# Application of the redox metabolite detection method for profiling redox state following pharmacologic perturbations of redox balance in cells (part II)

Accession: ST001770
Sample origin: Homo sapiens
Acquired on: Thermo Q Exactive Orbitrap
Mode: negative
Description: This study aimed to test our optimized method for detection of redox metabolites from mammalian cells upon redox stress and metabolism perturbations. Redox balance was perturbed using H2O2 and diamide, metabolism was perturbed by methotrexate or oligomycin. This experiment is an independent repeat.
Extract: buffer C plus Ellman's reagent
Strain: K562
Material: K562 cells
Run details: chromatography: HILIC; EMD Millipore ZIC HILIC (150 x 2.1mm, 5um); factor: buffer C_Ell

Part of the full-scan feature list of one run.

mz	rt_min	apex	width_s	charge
238.128	5.86	1.9e5	10	-
297.883	5.86	1.3e5	10	-
218.104	5.86	1.3e5	17	-
88.004	5.86	1.1e5	37	-
163.062	5.86	9.8e4	9	-
229.083	5.86	9.5e4	18	-
167.058	5.86	8.2e4	22	-
297.912	5.86	7.1e4	9	-
166.051	5.86	7.0e4	9	-
267.074	5.86	7.0e4	13	-
288.053	5.86	6.8e4	10	-
236.125	5.86	6.6e4	6	-
219.969	5.86	6.2e4	9	-
246.067	5.86	5.8e4	6	-
116.072	5.90	3.8e5	15	-
130.094	5.90	3.6e5	11	-
169.099	5.90	2.5e5	45	-
178.072	5.90	2.3e5	13	-
129.092	5.90	2.2e5	188	-
145.014	5.90	1.8e5	11	-
263.095	5.90	1.7e5	9	-
458.903	5.90	1.5e5	51	1
157.087	5.90	1.0e5	32	-
196.979	5.90	9.5e4	13	-
333.020	5.90	8.3e4	9	-
167.994	5.90	8.2e4	26	-
221.155	5.90	7.1e4	6	-
148.994	5.90	6.5e4	17	-
534.026	5.90	6.2e4	6	1
165.077	5.93	5.5e5	13	-
130.092	5.93	2.8e5	13	-
144.030	5.93	1.5e5	43	-
365.090	5.93	1.2e5	11	-
105.019	5.93	1.0e5	35	-
226.018	5.93	7.7e4	5	-
193.008	5.93	7.4e4	11	-
426.969	5.93	7.3e4	15	-
821.579	5.93	6.6e4	28	-
152.036	5.93	5.7e4	30	-
147.030	5.97	7.5e5	13	-
